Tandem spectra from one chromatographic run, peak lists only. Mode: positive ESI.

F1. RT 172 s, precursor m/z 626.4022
mz: 184.073 626.402 104.106 137.044 300.158 144.087 85.100 446.320 618.781 89.060 185.111 378.279
Relative: 100 68 12 6 6 5 5 4 4 3 3 3

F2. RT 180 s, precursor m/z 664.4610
mz: 184.073 664.464 133.084 177.109 354.218 255.157 590.278 89.059 229.214 535.312 165.090 175.095 403.206 185.078 328.105 142.049 531.107 305.144
Relative: 100 84 33 28 25 24 21 19 19 18 18 17 17 17 16 15 15 15

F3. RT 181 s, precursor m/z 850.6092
mz: 850.610 89.061 679.413 133.086 184.073 797.283 212.089 710.417 468.339 800.465 794.378 221.136 807.271 680.416 716.354 623.397 793.343 340.282
Relative: 100 59 55 46 39 21 14 14 14 12 10 9 9 9 8 8 8 6

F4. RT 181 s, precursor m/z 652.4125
mz: 184.073 652.416 185.075 177.111 482.363 86.097 300.194 242.116 258.019 635.380 239.162 225.068 438.156 469.309 470.794 364.262 645.406 186.076
Relative: 100 39 25 17 12 11 9 8 7 7 7 7 6 6 6 6 6 5

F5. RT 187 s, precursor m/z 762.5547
mz: 762.557 89.060 591.357 177.112 184.072 133.085 592.361 265.161 206.135 397.236 175.093 219.124 309.187 689.345 715.436 752.212 320.193 695.866
Relative: 100 51 43 36 29 28 18 11 9 8 7 7 7 7 6 5 5 5

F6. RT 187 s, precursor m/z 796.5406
mz: 796.538 780.517 131.068 772.379 549.741 175.009 496.344 790.796 739.372 464.295 177.112 193.120 675.304 219.123 83.086 726.923 677.383 781.425
Relative: 100 18 17 15 14 14 12 12 12 11 10 10 9 9 8 7 7 7

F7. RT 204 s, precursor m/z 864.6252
mz: 864.625 679.412 133.086 184.073 177.111 89.060 680.410 117.090 547.331 709.360 353.213 87.042 833.827 682.422 836.519 397.242 806.451 788.523
Relative: 100 24 22 22 21 15 9 6 6 6 5 4 4 4 4 3 3 3

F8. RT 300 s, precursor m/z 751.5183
mz: 751.517 184.072 169.083 124.999 57.032 234.100 261.225 185.074 175.072 86.104 60.081 366.967 179.108 147.062 507.275 83.087 74.031 631.286
Relative: 100 11 3 2 2 2 2 2 2 2 2 1 1 1 1 1 1 1

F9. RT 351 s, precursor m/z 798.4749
mz: 798.475 121.004 184.074 253.079 175.095 297.109 307.119 761.455 600.430 655.307 69.033 555.294 209.054 618.473 131.086 167.105 446.233 781.454
Relative: 100 36 29 20 14 11 10 10 10 10 9 9 7 7 6 6 6 5

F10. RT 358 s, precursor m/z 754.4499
mz: 754.449 685.311 132.075 219.207 253.084 123.000 558.484 184.076 573.343 542.361 704.866 520.335 121.005 336.268 313.209 209.054 723.340 292.235
Relative: 100 14 9 9 8 8 8 7 7 7 6 6 5 5 5 4 4 4

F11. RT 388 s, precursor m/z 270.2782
mz: 270.276 212.237 228.182 231.158 85.101 102.091 230.136 226.165 215.141 107.084
Relative: 100 36 32 28 26 12 12 11 11 9

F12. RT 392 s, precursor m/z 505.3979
mz: 505.397 71.049 471.310 205.197 151.095 429.171 467.309 193.117 183.116 407.144 446.328 133.085 320.262 186.181
Relative: 100 25 25 23 17 15 15 15 12 12 10 8 6 5

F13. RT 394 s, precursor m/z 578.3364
mz: 89.058 191.088 71.084 157.098 325.273 308.167 184.073 535.334 265.160 299.711 516.149 113.136 551.388 426.267 562.319 57.032 477.300 366.712
Relative: 100 65 57 46 44 41 34 19 17 16 16 15 11 11 10 8 7 7

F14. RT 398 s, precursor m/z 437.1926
mz: 437.193 137.131 355.225 297.277 334.110 184.072 393.277 197.151 395.313 420.290 111.116 409.201
Relative: 100 8 8 8 5 5 5 5 4 2 2 2

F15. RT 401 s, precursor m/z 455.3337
mz: 455.336 89.059 212.199 353.211 111.079 184.071 269.120 205.084 247.204 427.243 179.105 213.092 335.198 291.167 416.134 173.079 303.234 305.187
Relative: 100 42 42 35 31 26 24 20 19 17 16 12 12 11 11 10 10 8

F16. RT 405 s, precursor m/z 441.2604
mz: 441.259 89.060 71.084 315.183 120.088 221.136 377.228 354.191 423.302 424.404
Relative: 100 31 12 6 5 4 2 2 2 2

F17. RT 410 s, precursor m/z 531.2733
mz: 119.085 120.089 133.064 111.043 531.273 134.068
Relative: 100 15 14 6 5 3

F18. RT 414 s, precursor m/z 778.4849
mz: 575.466 593.477 71.084 351.215 760.469 380.265 760.505 594.475 575.139 576.476 277.178 364.208 263.161 281.282 72.087 692.461 761.466 275.201
Relative: 100 76 37 37 36 31 28 28 25 21 18 17 16 14 12 12 12 12

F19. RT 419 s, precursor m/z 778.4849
mz: 576.475 591.846 758.460 594.477 760.479 578.471 603.414 477.172 593.480 185.074 170.056 575.466 761.478 277.180 778.491 71.084 763.902 622.897
Relative: 100 77 75 68 68 68 66 64 62 57 52 43 42 35 35 34 31 29

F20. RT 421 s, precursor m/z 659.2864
mz: 659.287 185.080 184.071 587.430 147.062 284.133 511.336 133.084 591.074 563.432 405.196 299.309 508.237
Relative: 100 3 2 2 2 2 1 1 1 1 1 1 1

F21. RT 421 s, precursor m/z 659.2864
mz: 659.286 57.070 263.074 220.096 184.073 124.935 187.093 414.339 219.099 391.163 473.372 505.314 403.291 439.197 81.069 219.079 636.382 605.426
Relative: 100 18 12 12 10 8 7 6 6 5 5 5 4 4 3 3 3 3

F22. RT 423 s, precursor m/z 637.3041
mz: 637.306 581.243 582.245 525.180 393.086 583.248 337.023
Relative: 100 66 18 8 5 4 2

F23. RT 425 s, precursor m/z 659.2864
mz: 659.285 258.251 229.140 184.073 133.081 623.274 247.165 613.355 563.431 580.281 57.032 485.290 601.386 649.772 593.358 643.270 452.348 602.881
Relative: 100 6 6 4 4 3 3 3 3 3 2 2 2 2 2 1 1 1

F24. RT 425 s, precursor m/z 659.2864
mz: 249.160 89.060 205.158 184.073 125.000 543.242 185.003 543.385 279.079 348.809
Relative: 100 68 61 52 47 45 42 41 26 18

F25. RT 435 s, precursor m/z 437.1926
mz: 113.001 86.094 55.053 255.169 437.192 113.040
Relative: 100 76 69 10 10 4

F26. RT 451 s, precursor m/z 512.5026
mz: 512.505 184.070 89.059 205.083 283.259 368.165 265.165 311.297 177.113 85.100 494.346 256.266 199.143 495.386 357.160 377.205 102.091
Relative: 100 17 17 17 10 10 10 9 8 8 6 5 5 5 4 4 4

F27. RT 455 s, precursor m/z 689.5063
mz: 689.506 73.064 360.220 282.276 403.298 380.292 187.185 680.463 384.735 404.289 83.085 560.376 657.328 490.228 673.814 673.424 473.324 660.146
Relative: 100 8 6 5 4 4 3 3 3 3 2 2 2 2 1 1 1 1

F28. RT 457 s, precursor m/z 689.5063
mz: 689.507 403.290 572.194 117.088 443.294 573.518 404.296 440.177 658.310 465.823 673.354 553.184 592.849 596.833 594.882 184.195
Relative: 100 13 9 9 6 6 6 6 4 3 3 2 2 1 1 1

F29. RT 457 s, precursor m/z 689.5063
mz: 403.292 689.505 184.073 404.291 80.054 91.062 270.282 574.241 373.238 411.252 674.384 590.511 285.863 643.495 84.088 561.335 123.115 389.281
Relative: 100 46 19 15 12 10 8 8 7 6 6 6 6 6 5 5 5 5

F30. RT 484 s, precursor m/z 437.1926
mz: 437.192 234.910 373.288 184.073 179.105 80.055 109.100 417.256 133.081 309.116 89.060 132.100 364.207 303.115 240.150 214.250 173.078
Relative: 100 7 6 6 5 4 4 3 3 3 3 3 2 2 2 1 1

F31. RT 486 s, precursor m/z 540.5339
mz: 540.534 256.262 311.296 312.294 195.137 184.070 209.138 115.074 457.162 83.086 409.236 123.080 221.136 283.267 255.206 89.059 284.293 417.968
Relative: 100 15 11 9 7 7 6 6 6 5 4 4 3 3 2 2 1 1

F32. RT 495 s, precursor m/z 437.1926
mz: 60.082 437.190 161.069 105.033 134.102 261.071 293.797 303.084 86.906 252.197 412.241 307.095 89.060 153.061 279.957 120.078
Relative: 100 96 90 73 56 54 44 42 40 35 32 32 28 17 15 9

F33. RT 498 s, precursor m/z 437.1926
mz: 93.070 97.065 86.095 154.120 380.243 437.190 95.084 358.146 363.167 361.970
Relative: 100 93 84 68 35 32 28 25 13 9

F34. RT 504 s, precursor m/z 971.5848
mz: 971.584 966.026 967.115 615.396 904.064 964.535 609.935 956.106 954.633 732.377 935.622 691.450
Relative: 100 5 4 4 4 3 3 2 2 2 1 1

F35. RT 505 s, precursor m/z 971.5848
mz: 971.581 184.073 720.409 86.105 693.405 750.430 317.175 369.204 649.394 119.085 352.102 153.093 917.509 529.274 647.388 485.243 93.069 695.410
Relative: 100 39 20 17 17 13 12 12 10 10 9 9 8 7 7 7 6 6

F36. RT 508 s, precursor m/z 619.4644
mz: 619.464 184.074 406.227 213.070 283.262 393.171 343.270 219.172 577.308 335.193 576.298 603.392 337.142 617.708 415.248 573.199 604.419 575.395
Relative: 100 16 13 12 12 11 11 10 10 9 8 7 7 5 5 4 4 4

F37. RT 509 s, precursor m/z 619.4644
mz: 619.465 184.073 324.176 133.088 432.251 354.299 606.335 233.017 438.260 89.058 309.190 344.253 565.134 465.320 283.261 475.177 220.837 603.412
Relative: 100 26 18 13 12 12 12 8 7 7 6 6 6 6 5 5 4 3

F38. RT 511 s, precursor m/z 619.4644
mz: 619.464 333.275 173.134 184.070 266.170 370.724 191.107 553.162 454.209 605.335 583.316 249.158 281.189 382.214 208.095 575.389 341.180 571.420
Relative: 100 19 19 14 12 12 11 9 9 8 7 7 6 5 4 3 2 2

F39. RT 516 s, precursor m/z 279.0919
mz: 279.091 155.068 201.044 83.050 245.224 236.879 80.058
Relative: 100 18 17 15 9 7 3

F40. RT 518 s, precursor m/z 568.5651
mz: 568.564 315.187 284.292 202.031 370.232 147.081 184.072 312.294 524.389 553.406 314.301 311.293 312.324 224.140 133.084 512.279 495.285 484.226
Relative: 100 8 7 6 5 5 4 4 4 4 3 2 2 2 2 1 1 1

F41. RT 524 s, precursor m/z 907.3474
mz: 907.349 184.071 825.978 205.120 823.375 207.089 895.473 870.332 624.205 796.005 887.060
Relative: 100 5 4 3 3 2 2 2 1 1 1

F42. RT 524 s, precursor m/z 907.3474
mz: 907.345 169.100 365.164 184.071 610.519 89.056 516.198 883.360 614.337 81.071 301.205 137.098 142.050 547.446
Relative: 100 18 18 14 14 13 13 12 12 8 7 4 4 3

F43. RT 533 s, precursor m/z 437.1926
mz: 80.946 184.074 437.195 210.184 118.071 317.172 225.086 284.150 80.972
Relative: 100 86 38 36 36 17 12 8 5

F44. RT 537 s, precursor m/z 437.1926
mz: 437.188 57.070 100.110 83.049 379.338 297.180 96.086 303.119
Relative: 100 85 70 65 57 53 40 37

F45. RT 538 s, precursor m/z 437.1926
mz: 437.193 58.073 243.097 353.248 354.251 109.098 184.074 199.091 394.365 193.168 403.213 422.359 380.091
Relative: 100 6 6 6 4 3 2 1 1 1 1 1 1

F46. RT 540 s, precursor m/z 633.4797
mz: 633.479 321.176 376.282 562.324 143.107 383.333 505.350 382.329 239.151 414.165 324.286 337.203 588.247 335.194 581.246 404.274 499.303 475.289
Relative: 100 6 5 4 4 4 4 4 3 3 3 2 1 1 1 1 1 1

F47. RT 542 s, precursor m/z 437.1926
mz: 437.193 57.069 383.210 167.069 381.215 184.070 327.124 411.397
Relative: 100 2 2 1 1 1 1 1

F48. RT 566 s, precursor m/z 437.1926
mz: 303.120 437.190 57.069 261.219 123.838 303.186
Relative: 100 75 30 25 11 3

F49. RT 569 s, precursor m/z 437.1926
mz: 437.188 103.037 162.098 95.084
Relative: 100 18 8 5

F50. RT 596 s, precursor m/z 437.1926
mz: 437.196 127.036 303.115 67.053 265.081 395.019 229.081 137.091 265.103
Relative: 100 87 75 72 42 23 17 9 5

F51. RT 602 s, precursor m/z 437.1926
mz: 437.187 62.059 71.084 121.101 89.058 303.119 81.018 175.109
Relative: 100 85 85 76 67 33 23 22

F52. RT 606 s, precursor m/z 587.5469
mz: 587.546 133.085 178.115 270.157 277.226 308.154 255.206 503.162 518.147 262.082 385.766
Relative: 100 9 4 3 3 1 1 1 1 1 1

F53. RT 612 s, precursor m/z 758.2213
mz: 281.051 758.221 429.088 503.105 282.052 504.103 430.089 355.067 341.017 147.063 505.103 415.039 73.046 295.099 221.082 431.086 342.016 283.046
Relative: 100 58 50 45 26 25 24 21 19 17 14 13 13 11 11 9 9 8

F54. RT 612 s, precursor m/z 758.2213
mz: 281.050 73.047 147.065 341.016 221.083 207.033 355.069 283.046 326.964 282.051 342.015 343.011 222.083 149.060 148.066 267.998 209.028 266.997
Relative: 100 68 61 53 40 31 26 24 17 16 11 10 10 10 9 8 8 6

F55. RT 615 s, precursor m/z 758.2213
mz: 281.050 758.219 503.106 429.088 282.051 504.106 221.083 147.064 505.104 355.069 341.017 430.091 415.032 431.086 283.048 295.098 73.046 445.118
Relative: 100 81 71 60 34 32 31 27 25 20 19 19 18 17 15 14 13 9

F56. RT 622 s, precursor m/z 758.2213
mz: 281.050 758.221 503.107 429.088 504.107 355.070 221.084 505.105 282.051 430.087 341.017 415.036 283.049 431.086 356.069 295.102 147.064 506.105
Relative: 100 83 69 53 41 31 29 28 28 22 18 13 12 12 11 11 9 8

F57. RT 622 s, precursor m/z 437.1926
mz: 437.193
Relative: 100

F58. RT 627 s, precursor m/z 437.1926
mz: 437.193
Relative: 100

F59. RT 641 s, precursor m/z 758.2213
mz: 281.050 147.065 73.046 341.017 221.084 282.053 342.017 355.068 343.014 207.030 283.048 326.963 415.033 222.083 74.047 266.998 429.084 356.066
Relative: 100 74 69 57 37 28 27 23 19 15 13 12 10 8 8 8 7 6

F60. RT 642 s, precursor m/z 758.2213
mz: 281.050 758.220 503.105 221.083 429.089 282.049 355.070 504.105 430.085 341.015 505.106 431.085 283.046 296.102 369.119 415.033 342.016 506.103
Relative: 100 70 63 42 40 30 23 23 19 18 16 13 13 9 9 9 7 6

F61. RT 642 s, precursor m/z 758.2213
mz: 281.050 341.016 147.065 73.046 221.084 222.086 415.035 282.051 207.032 283.049 355.068 326.963 223.065 356.070 416.035 342.016 266.998 343.017
Relative: 100 79 67 53 37 29 29 28 27 19 17 15 14 14 13 13 11 10

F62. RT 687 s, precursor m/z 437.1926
mz: 437.188 303.120 281.136
Relative: 100 25 20

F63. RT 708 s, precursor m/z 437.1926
mz: 437.189 380.231 75.026 303.120 254.156 275.808
Relative: 100 39 20 19 15 7

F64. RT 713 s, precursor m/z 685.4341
mz: 685.433 285.279
Relative: 100 1

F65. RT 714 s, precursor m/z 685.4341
mz: 685.435 685.364
Relative: 100 1

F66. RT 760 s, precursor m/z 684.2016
mz: 429.087 430.087 355.068 684.204 431.085 341.019 356.071 221.086 281.050 342.017 207.033 432.085 222.084 73.047 400.981 343.015 445.113 147.064
Relative: 100 50 47 35 30 25 21 18 16 11 10 9 9 8 7 7 5 4

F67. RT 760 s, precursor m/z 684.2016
mz: 73.046 341.017 147.065 221.083 207.030 342.017 343.013 281.051 266.998 355.069 222.084 74.049 356.069 400.986 282.048 223.079 209.029 75.044
Relative: 100 98 53 49 35 30 22 20 19 17 13 10 9 8 7 6 6 5

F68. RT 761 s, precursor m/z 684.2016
mz: 73.046 341.017 342.017 207.032 221.084 147.065 266.998 355.070 281.050 343.014 223.080 356.069 148.066 400.985 267.999 222.083 402.981 74.048
Relative: 100 88 37 36 35 32 31 25 24 12 12 9 8 8 8 8 8 6

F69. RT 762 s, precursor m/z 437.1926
mz: 437.190 244.165 362.969 303.120 93.069 276.830 244.197
Relative: 100 62 54 32 26 6 3

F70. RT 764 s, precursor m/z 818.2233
mz: 355.070 818.227 503.106 356.068 281.050 429.086 221.084 282.052 222.085 341.052 283.045 357.065 147.064 445.118 209.069 369.119 505.107 147.078
Relative: 100 46 30 29 26 17 17 14 12 12 10 10 9 8 8 7 7 6

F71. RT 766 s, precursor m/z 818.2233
mz: 355.069 73.046 281.050 221.083 341.016 147.065 356.070 357.067 207.030 283.048 282.051 266.998 326.965 415.037 223.079 327.963 222.085 342.021
Relative: 100 79 73 70 46 42 31 26 23 18 13 13 11 11 10 10 10 9

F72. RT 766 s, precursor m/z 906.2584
mz: 429.087 355.069 906.255 281.049 221.082 431.083 356.070 430.089 222.083 295.102 504.103 503.107 369.123 357.062 147.062 652.144 432.084 651.148
Relative: 100 56 41 38 27 20 19 16 13 13 8 7 7 6 6 6 5 5

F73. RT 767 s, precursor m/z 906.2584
mz: 221.084 355.069 281.051 341.017 73.046 429.086 147.064 356.069 430.087 207.032 342.017 282.052 295.103 266.998 357.064 222.086 343.015 415.033
Relative: 100 86 68 65 54 48 41 39 25 23 22 20 17 15 14 13 13 10

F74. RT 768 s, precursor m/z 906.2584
mz: 429.087 355.069 906.255 430.087 431.085 281.050 221.084 356.071 357.068 295.103 282.052 432.087 503.104 369.118 578.121 222.083 283.046 651.142
Relative: 100 86 73 40 26 19 17 16 13 12 9 9 8 7 5 5 5 5

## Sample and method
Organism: Tunicata
Instrument: 6545 Q-TOF LC/MS
Preparation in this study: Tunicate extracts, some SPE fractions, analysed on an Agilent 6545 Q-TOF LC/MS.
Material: tunicate
Method: Agilent 6545 Q-TOF LC/MS
Project: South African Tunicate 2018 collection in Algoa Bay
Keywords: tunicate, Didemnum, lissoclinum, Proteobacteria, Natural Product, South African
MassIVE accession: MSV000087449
